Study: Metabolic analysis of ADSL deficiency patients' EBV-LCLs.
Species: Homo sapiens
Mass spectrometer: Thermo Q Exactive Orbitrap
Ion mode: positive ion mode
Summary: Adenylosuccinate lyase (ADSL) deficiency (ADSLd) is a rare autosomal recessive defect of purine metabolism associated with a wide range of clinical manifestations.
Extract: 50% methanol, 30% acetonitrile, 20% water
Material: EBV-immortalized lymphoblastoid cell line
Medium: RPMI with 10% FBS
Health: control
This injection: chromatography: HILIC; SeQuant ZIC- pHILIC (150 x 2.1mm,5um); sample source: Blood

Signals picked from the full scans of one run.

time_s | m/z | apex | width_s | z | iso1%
555 | 127.021 | 2.7e5 | 13 | - | -
555 | 570.179 | 2.4e5 | 15 | - | -
555 | 273.018 | 1.6e5 | 13 | - | -
555 | 127.020 | 1.2e5 | 20 | - | -
555 | 150.000 | 1.1e5 | 9 | - | -
557 | 141.113 | 1.1e6 | 9 | - | -
557 | 233.915 | 4.3e5 | 173 | - | -
557 | 212.129 | 3.0e5 | 14 | - | -
557 | 178.071 | 1.5e5 | 26 | - | -
557 | 174.113 | 1.3e5 | 98 | - | -
557 | 203.103 | 1.3e5 | 25 | - | -
557 | 212.180 | 1.2e5 | 38 | - | -
557 | 253.032 | 1.2e5 | 10 | - | -
557 | 171.106 | 1.2e5 | 49 | - | -
557 | 246.022 | 9.2e4 | 18 | - | -
557 | 231.143 | 9.0e4 | 24 | - | -
557 | 185.960 | 8.8e4 | 16 | - | -
557 | 648.062 | 8.7e4 | 9 | - | -
557 | 588.993 | 8.4e4 | 14 | - | -
557 | 795.057 | 8.3e4 | 6 | - | -
558 | 126.017 | 2.3e5 | 15 | - | -
558 | 126.018 | 1.8e5 | 6 | - | -
558 | 168.066 | 1.2e5 | 21 | - | -
559 | 86.060 | 8.9e5 | 9 | - | -
559 | 506.088 | 1.6e5 | 16 | - | -
559 | 212.124 | 1.4e5 | 9 | - | -
559 | 166.086 | 1.3e5 | 14 | - | -
560 | 132.076 | 4.8e5 | 4 | - | -
560 | 304.300 | 1.7e5 | 164 | - | -
560 | 194.129 | 8.3e4 | 7 | - | -
561 | 114.091 | 1.1e6 | 144 | - | -
561 | 114.055 | 9.9e5 | 6 | - | -
561 | 149.117 | 1.0e5 | 13 | - | -
561 | 528.069 | 9.3e4 | 10 | - | -
561 | 169.134 | 8.4e4 | 5 | - | -
563 | 212.085 | 5.4e5 | 73 | - | -
563 | 176.092 | 4.7e5 | 24 | - | -
563 | 251.000 | 4.1e5 | 183 | - | -
563 | 316.982 | 3.2e5 | 25 | - | -
563 | 209.978 | 3.2e5 | 24 | - | -
563 | 252.997 | 2.8e5 | 166 | - | -
563 | 139.050 | 2.5e5 | 10 | - | -
563 | 147.984 | 1.6e5 | 49 | - | -
563 | 170.129 | 1.5e5 | 5 | - | -
563 | 196.064 | 1.3e5 | 14 | - | -
563 | 275.950 | 1.2e5 | 10 | - | -
563 | 112.051 | 1.2e5 | 58 | - | -
563 | 173.081 | 1.1e5 | 6 | - | -
563 | 237.911 | 1.1e5 | 17 | - | -
563 | 426.058 | 1.1e5 | 5 | - | -
563 | 212.008 | 1.1e5 | 20 | - | -
564 | 141.113 | 1.1e6 | 54 | - | -
564 | 235.913 | 4.0e5 | 139 | - | -
564 | 132.107 | 3.5e5 | 5 | - | -
564 | 381.074 | 3.2e5 | 26 | - | -
564 | 211.012 | 2.4e5 | 26 | - | -
564 | 427.154 | 2.2e5 | 15 | - | -
564 | 332.999 | 1.8e5 | 42 | - | -
564 | 212.077 | 1.5e5 | 21 | - | -
564 | 140.071 | 1.4e5 | 10 | - | -
564 | 152.071 | 1.3e5 | 106 | - | -
564 | 405.189 | 1.2e5 | 25 | - | -
564 | 158.096 | 9.8e4 | 35 | - | -
564 | 234.065 | 8.4e4 | 10 | - | -
565 | 146.081 | 2.6e5 | 49 | - | -
565 | 325.143 | 2.3e5 | 15 | - | -
565 | 198.124 | 1.7e5 | 73 | - | -
565 | 213.123 | 1.4e5 | 105 | - | -
565 | 328.160 | 1.0e5 | 19 | - | -
565 | 158.173 | 9.9e4 | 14 | - | -
565 | 370.197 | 9.7e4 | 6 | - | -
566 | 323.026 | 2.5e5 | 7 | - | -
566 | 273.167 | 1.5e5 | 7 | - | -
566 | 656.251 | 1.4e5 | 10 | - | -
566 | 87.063 | 1.4e5 | 6 | - | -
566 | 234.918 | 1.1e5 | 9 | - | -
566 | 140.068 | 1.0e5 | 12 | - | -
566 | 235.014 | 8.7e4 | 11 | - | -
568 | 98.984 | 2.9e5 | 10 | - | -
568 | 423.183 | 2.3e5 | 39 | - | -
568 | 191.103 | 1.9e5 | 11 | - | -
568 | 212.112 | 1.9e5 | 20 | - | -
568 | 252.048 | 1.5e5 | 19 | - | -
568 | 458.066 | 1.1e5 | 12 | - | -
569 | 173.092 | 5.2e5 | 17 | - | -
569 | 154.047 | 1.7e5 | 10 | - | -
569 | 205.118 | 1.6e5 | 9 | - | -
569 | 180.159 | 1.3e5 | 19 | - | -
570 | 195.088 | 4.9e5 | 64 | - | -
570 | 339.621 | 3.6e5 | 16 | - | -
570 | 387.117 | 2.1e5 | 10 | - | -
570 | 391.284 | 2.1e5 | 7 | - | -
570 | 281.994 | 1.6e5 | 12 | - | -
570 | 212.129 | 1.5e5 | 21 | - | -
570 | 332.075 | 1.5e5 | 9 | - | -
570 | 460.063 | 1.2e5 | 10 | - | -
571 | 133.063 | 6.7e5 | 14 | - | -
571 | 176.029 | 5.0e5 | 12 | - | -
571 | 216.022 | 4.5e5 | 15 | - | -
571 | 132.026 | 3.3e5 | 7 | - | -
571 | 196.080 | 2.5e5 | 44 | - | -
571 | 329.070 | 2.3e5 | 7 | - | -
571 | 196.073 | 1.5e5 | 11 | - | -
571 | 236.081 | 1.3e5 | 12 | - | -
571 | 212.078 | 1.2e5 | 14 | - | -
571 | 206.102 | 1.1e5 | 14 | - | -
571 | 212.124 | 9.5e4 | 14 | - | -
573 | 139.018 | 8.4e5 | 89 | - | -
573 | 132.024 | 3.6e5 | 15 | - | -
573 | 260.171 | 1.6e5 | 6 | - | -
573 | 328.187 | 1.4e5 | 7 | - | -
573 | 186.113 | 1.4e5 | 113 | - | -
573 | 252.077 | 1.4e5 | 9 | - | -
573 | 132.110 | 1.2e5 | 15 | - | -
573 | 461.138 | 1.1e5 | 12 | - | -
573 | 115.095 | 1.1e5 | 5 | - | -
574 | 194.102 | 5.6e5 | 41 | - | -
574 | 91.058 | 4.7e5 | 7 | - | -
574 | 98.984 | 3.0e5 | 13 | - | -
574 | 418.052 | 1.5e5 | 11 | - | -
575 | 131.082 | 6.0e5 | 15 | - | -
575 | 230.096 | 4.0e5 | 15 | - | -
575 | 236.150 | 2.9e5 | 18 | - | -
575 | 115.050 | 1.4e5 | 21 | - | -
575 | 465.207 | 1.3e5 | 10 | - | -
576 | 416.056 | 1.6e5 | 19 | - | -
578 | 178.059 | 7.3e5 | 34 | - | -
578 | 365.146 | 3.1e5 | 10 | - | -
578 | 95.024 | 1.8e5 | 14 | - | -
578 | 145.134 | 1.2e5 | 31 | - | -
579 | 132.117 | 1.0e6 | 6 | - | -
579 | 136.048 | 4.8e5 | 15 | - | -
579 | 72.055 | 1.0e5 | 15 | - | -
580 | 263.146 | 7.2e5 | 10 | - | -
580 | 138.066 | 3.4e5 | 10 | - | -
580 | 346.032 | 2.7e5 | 10 | - | -
580 | 174.011 | 2.4e5 | 11 | - | -
582 | 87.079 | 3.1e5 | 5 | - | -
582 | 97.991 | 2.9e5 | 49 | - | -
582 | 325.154 | 2.7e5 | 14 | - | -
582 | 576.234 | 1.1e5 | 14 | - | -
582 | 105.954 | 9.1e4 | 11 | - | -
583 | 290.135 | 3.4e5 | 10 | - | -
584 | 389.179 | 4.9e5 | 9 | - | -
584 | 249.156 | 2.0e5 | 8 | - | -
585 | 133.083 | 9.2e5 | 11 | - | -
585 | 139.018 | 9.1e5 | 9 | - | -
585 | 132.036 | 8.3e5 | 9 | - | -
585 | 296.066 | 5.5e5 | 16 | - | -
585 | 537.195 | 5.0e5 | 9 | - | -
585 | 302.074 | 3.7e5 | 13 | - | -
585 | 98.984 | 3.7e5 | 6 | - | -
585 | 146.081 | 2.4e5 | 24 | - | -
585 | 280.100 | 9.6e4 | 10 | - | -
587 | 132.052 | 4.3e5 | 11 | - | -
587 | 132.101 | 4.1e5 | 9 | - | -
587 | 132.034 | 3.7e5 | 20 | - | -
587 | 388.254 | 2.7e5 | 159 | - | -
587 | 362.083 | 2.4e5 | 9 | - | -
587 | 101.060 | 1.7e5 | 4 | - | -
587 | 391.284 | 1.7e5 | 20 | - | -
587 | 164.092 | 1.7e5 | 18 | - | -
587 | 221.018 | 1.6e5 | 9 | - | -
588 | 132.120 | 4.5e5 | 8 | - | -
588 | 574.094 | 3.7e5 | 11 | - | -
588 | 184.073 | 3.0e5 | 16 | - | -
588 | 336.087 | 3.0e5 | 16 | - | -
588 | 111.067 | 3.0e5 | 23 | - | -
588 | 245.150 | 1.7e5 | 29 | - | -
589 | 139.018 | 9.5e5 | 34 | - | -
589 | 259.107 | 3.5e5 | 10 | - | -
589 | 258.128 | 3.0e5 | 8 | - | -
589 | 258.087 | 2.2e5 | 9 | - | -
589 | 332.999 | 2.1e5 | 15 | - | -
589 | 212.077 | 1.5e5 | 8 | - | -
590 | 159.076 | 4.4e5 | 16 | - | -
590 | 469.197 | 2.5e5 | 11 | - | -
590 | 139.050 | 2.0e5 | 8 | - | -
590 | 212.109 | 1.7e5 | 14 | - | -
590 | 332.005 | 1.4e5 | 18 | - | -
590 | 295.166 | 1.3e5 | 9 | - | -
590 | 144.102 | 1.3e5 | 23 | - | -
590 | 258.222 | 1.2e5 | 6 | - | -
590 | 320.243 | 1.1e5 | 23 | - | -
590 | 296.051 | 1.1e5 | 13 | - | -
592 | 88.076 | 1.0e6 | 18 | - | -
592 | 411.093 | 1.7e5 | 11 | - | -
592 | 172.097 | 1.7e5 | 19 | - | -
592 | 193.134 | 1.6e5 | 16 | - | -
592 | 111.075 | 1.5e5 | 15 | - | -
592 | 258.066 | 1.5e5 | 6 | - | -
592 | 244.118 | 1.4e5 | 18 | - | -
592 | 156.083 | 1.4e5 | 9 | - | -
592 | 120.102 | 1.4e5 | 15 | - | -
592 | 222.170 | 1.3e5 | 15 | - | -
592 | 215.125 | 1.3e5 | 18 | - | -
592 | 199.108 | 1.2e5 | 8 | - | -
592 | 72.081 | 1.2e5 | 15 | - | -
592 | 231.097 | 1.1e5 | 8 | - | -
592 | 215.103 | 1.1e5 | 10 | - | -
592 | 212.179 | 1.1e5 | 16 | - | -
592 | 243.134 | 1.1e5 | 11 | - | -
592 | 142.123 | 1.1e5 | 14 | - | -
592 | 168.123 | 1.1e5 | 10 | - | -
592 | 271.166 | 1.0e5 | 5 | - | -
592 | 350.121 | 1.0e5 | 14 | - | -
592 | 191.128 | 1.0e5 | 13 | - | -
592 | 161.092 | 1.0e5 | 14 | - | -
592 | 275.258 | 9.4e4 | 16 | - | -
593 | 147.984 | 1.7e5 | 21 | - | -
593 | 92.016 | 1.4e5 | 9 | - | -
593 | 149.117 | 1.3e5 | 11 | - | -
593 | 112.051 | 1.2e5 | 16 | - | -
593 | 123.092 | 1.1e5 | 15 | - | -
593 | 162.984 | 9.7e4 | 10 | - | -
593 | 203.956 | 9.6e4 | 10 | - | -
593 | 182.081 | 9.1e4 | 20 | - | -
593 | 358.050 | 8.8e4 | 11 | - | -
593 | 520.332 | 8.5e4 | 10 | - | -
593 | 274.910 | 8.3e4 | 13 | - | -
594 | 162.112 | 1.4e5 | 10 | - | -
594 | 256.175 | 1.1e5 | 15 | - | -
594 | 168.069 | 1.1e5 | 13 | - | -
594 | 226.107 | 1.0e5 | 15 | - | -
595 | 193.984 | 3.0e5 | 10 | - | -
595 | 153.991 | 2.9e5 | 13 | - | -
595 | 405.200 | 2.7e5 | 20 | - | -
595 | 157.074 | 2.6e5 | 23 | - | -
595 | 125.107 | 2.0e5 | 18 | - | -
595 | 365.079 | 1.6e5 | 10 | - | -
595 | 117.066 | 1.4e5 | 18 | - | -
595 | 141.066 | 1.4e5 | 19 | - | -
595 | 144.927 | 1.4e5 | 14 | - | -
595 | 175.108 | 1.3e5 | 10 | - | -
595 | 488.235 | 1.3e5 | 14 | - | -
595 | 439.382 | 1.2e5 | 11 | - | -
595 | 111.044 | 1.1e5 | 10 | - | -
595 | 151.032 | 1.1e5 | 19 | - | -
595 | 204.123 | 1.1e5 | 13 | - | -
595 | 246.133 | 1.0e5 | 13 | - | -
595 | 128.107 | 1.0e5 | 20 | - | -
595 | 237.170 | 1.0e5 | 5 | - | -
595 | 228.084 | 9.6e4 | 13 | - | -
595 | 430.071 | 9.3e4 | 16 | - | -
595 | 169.097 | 8.8e4 | 16 | - | -
595 | 163.054 | 8.5e4 | 16 | - | -
595 | 537.165 | 8.3e4 | 18 | - | -
597 | 111.055 | 5.7e5 | 20 | - | -
597 | 108.056 | 4.6e5 | 24 | - | -
597 | 261.121 | 3.0e5 | 16 | - | -
597 | 200.173 | 2.6e5 | 27 | - | -
597 | 234.918 | 2.2e5 | 20 | - | -
597 | 168.946 | 2.2e5 | 19 | - | -
597 | 145.134 | 1.5e5 | 15 | - | -
597 | 149.100 | 1.5e5 | 19 | - | -
597 | 154.086 | 1.2e5 | 11 | - | -
597 | 213.123 | 1.2e5 | 20 | - | -
597 | 226.068 | 1.1e5 | 6 | - | -
597 | 180.159 | 1.1e5 | 25 | - | -
597 | 259.955 | 1.1e5 | 11 | - | -
597 | 228.269 | 1.1e5 | 16 | - | -
597 | 185.129 | 1.0e5 | 11 | - | -
597 | 242.158 | 1.0e5 | 14 | - | -
597 | 180.102 | 9.8e4 | 10 | - | -
597 | 155.081 | 9.5e4 | 14 | - | -
597 | 117.074 | 9.0e4 | 19 | - | -
597 | 270.181 | 8.8e4 | 14 | - | -
597 | 247.128 | 8.8e4 | 13 | - | -
597 | 239.089 | 8.7e4 | 11 | - | -
598 | 349.118 | 5.7e5 | 26 | - | -
598 | 315.158 | 5.2e5 | 24 | - | -
598 | 279.159 | 3.2e5 | 199 | 1 | 24
598 | 98.984 | 2.9e5 | 10 | - | -
598 | 344.034 | 2.1e5 | 18 | - | -
598 | 276.196 | 2.1e5 | 16 | - | -
598 | 333.169 | 1.7e5 | 18 | - | -
598 | 167.081 | 1.6e5 | 19 | - | -
598 | 198.112 | 1.6e5 | 18 | - | -
598 | 212.112 | 1.5e5 | 14 | - | -
598 | 184.097 | 1.2e5 | 13 | - | -
598 | 186.112 | 1.2e5 | 16 | - | -
598 | 208.128 | 1.2e5 | 11 | - | -
598 | 348.029 | 1.0e5 | 13 | - | -
598 | 610.183 | 1.0e5 | 23 | - | -
598 | 290.161 | 9.7e4 | 14 | - | -
598 | 156.102 | 9.3e4 | 14 | - | -
598 | 187.999 | 8.8e4 | 11 | - | -
598 | 217.118 | 8.5e4 | 20 | - | -
599 | 288.225 | 1.3e5 | 21 | - | -
599 | 193.095 | 1.3e5 | 16 | - | -
599 | 228.123 | 1.1e5 | 18 | - | -
599 | 298.097 | 1.1e5 | 10 | - | -
599 | 109.076 | 1.1e5 | 20 | - | -
599 | 202.922 | 1.0e5 | 11 | - | -
599 | 212.011 | 9.8e4 | 20 | - | -
599 | 273.167 | 8.6e4 | 13 | - | -
599 | 172.133 | 8.6e4 | 9 | - | -
599 | 236.113 | 8.4e4 | 13 | - | -
599 | 196.097 | 8.2e4 | 11 | - | -
600 | 135.101 | 2.0e5 | 15 | - | -
600 | 375.199 | 1.9e5 | 11 | - | -
600 | 156.138 | 1.8e5 | 25 | - | -
600 | 152.071 | 1.6e5 | 16 | - | -
600 | 105.954 | 1.1e5 | 14 | - | -
600 | 166.086 | 1.1e5 | 18 | - | -
600 | 103.087 | 1.1e5 | 14 | - | -
600 | 74.060 | 1.1e5 | 15 | - | -
600 | 335.158 | 1.0e5 | 14 | - | -
600 | 112.076 | 1.0e5 | 10 | - | -
600 | 256.059 | 9.0e4 | 9 | - | -
600 | 221.139 | 8.6e4 | 10 | - | -
600 | 218.110 | 8.2e4 | 18 | - | -
602 | 123.040 | 2.0e5 | 38 | - | -
602 | 253.014 | 1.6e5 | 5 | - | -
602 | 468.389 | 1.5e5 | 29 | - | -
602 | 170.129 | 1.3e5 | 10 | - | -
602 | 308.091 | 1.3e5 | 11 | - | -
602 | 210.170 | 1.3e5 | 24 | - | -
602 | 476.306 | 1.1e5 | 18 | - | -
602 | 382.201 | 1.0e5 | 10 | - | -
603 | 212.106 | 4.0e5 | 19 | - | -
603 | 217.129 | 3.0e5 | 13 | - | -
603 | 213.022 | 2.5e5 | 6 | - | -
603 | 231.033 | 1.6e5 | 9 | - | -
603 | 656.251 | 1.5e5 | 6 | - | -
603 | 203.103 | 1.2e5 | 18 | - | -
603 | 231.134 | 1.1e5 | 16 | - | -
603 | 206.102 | 1.0e5 | 20 | - | -
604 | 248.035 | 2.6e5 | 10 | - | -
604 | 212.125 | 2.4e5 | 15 | - | -
604 | 146.165 | 2.4e5 | 24 | - | -
604 | 192.040 | 2.4e5 | 14 | - | -
604 | 810.131 | 2.2e5 | 16 | - | -
604 | 208.108 | 1.8e5 | 16 | - | -
604 | 380.337 | 1.7e5 | 18 | - | -
604 | 205.118 | 1.4e5 | 18 | - | -
605 | 275.103 | 6.1e5 | 21 | - | -
605 | 339.621 | 5.0e5 | 11 | - | -
605 | 130.092 | 2.8e5 | 5 | - | -
605 | 252.048 | 2.1e5 | 5 | - | -
605 | 427.154 | 2.0e5 | 10 | - | -
605 | 251.054 | 1.2e5 | 6 | - | -
607 | 147.027 | 9.4e5 | 6 | - | -
607 | 380.146 | 7.9e5 | 10 | 1 | 37
607 | 147.127 | 5.2e5 | 5 | - | -
607 | 505.161 | 4.4e5 | 5 | - | -
607 | 570.178 | 2.3e5 | 8 | - | -
607 | 202.107 | 2.0e5 | 15 | - | -
607 | 88.112 | 1.9e5 | 29 | - | -
608 | 88.076 | 1.1e6 | 18 | - | -
608 | 527.142 | 7.6e5 | 15 | - | -
608 | 130.041 | 7.0e5 | 10 | - | -
608 | 147.053 | 6.1e5 | 12 | - | -
608 | 130.008 | 5.0e5 | 8 | - | -
608 | 130.039 | 4.0e5 | 4 | - | -
608 | 130.030 | 3.6e5 | 5 | - | -
608 | 107.060 | 2.6e5 | 12 | - | -
608 | 611.166 | 1.1e5 | 5 | - | -
609 | 359.091 | 8.7e5 | 19 | - | -
609 | 130.033 | 7.7e5 | 14 | - | -
609 | 81.045 | 7.7e5 | 61 | - | -
609 | 147.047 | 4.0e5 | 6 | - | -
611 | 337.109 | 1.1e6 | 15 | - | -
611 | 340.153 | 4.8e5 | 15 | - | -
611 | 695.192 | 2.8e5 | 11 | - | -
611 | 210.085 | 1.8e5 | 16 | - | -
612 | 423.183 | 5.2e5 | 19 | - | -
612 | 112.039 | 4.5e5 | 9 | - | -
612 | 304.300 | 1.9e5 | 33 | - | -
613 | 193.058 | 3.4e5 | 12 | - | -
613 | 151.123 | 3.4e5 | 6 | - | -
613 | 126.136 | 1.9e5 | 20 | - | -
613 | 91.979 | 1.1e5 | 19 | - | -
614 | 147.063 | 8.0e5 | 15 | - | -
614 | 293.145 | 8.0e5 | 11 | - | -
614 | 147.065 | 8.0e5 | 14 | - | -
614 | 85.048 | 6.5e5 | 11 | - | -
614 | 483.178 | 3.2e5 | 12 | - | -
614 | 250.025 | 1.4e5 | 15 | - | -
614 | 74.024 | 1.2e5 | 15 | - | -
614 | 226.050 | 1.2e5 | 14 | - | -
615 | 130.042 | 1.1e6 | 10 | - | -
615 | 130.059 | 7.6e5 | 12 | - | -
615 | 130.063 | 4.5e5 | 19 | - | -
615 | 173.081 | 2.1e5 | 11 | - | -
617 | 87.055 | 8.9e5 | 13 | - | -
617 | 102.074 | 8.7e5 | 24 | - | -
617 | 136.112 | 4.5e5 | 13 | - | -
617 | 172.073 | 3.3e5 | 11 | - | -
617 | 170.117 | 1.4e5 | 8 | - | -
618 | 147.126 | 9.8e5 | 6 | - | -
618 | 116.034 | 8.6e5 | 13 | - | -
618 | 130.009 | 7.5e5 | 6 | - | -
618 | 130.092 | 5.3e5 | 6 | - | -
618 | 157.061 | 3.0e5 | 8 | - | -
618 | 150.084 | 2.5e5 | 16 | - | -
619 | 130.067 | 6.9e5 | 19 | - | -
619 | 323.093 | 3.8e5 | 10 | - | -
619 | 491.145 | 2.6e5 | 10 | - | -
619 | 681.178 | 2.4e5 | 5 | - | -
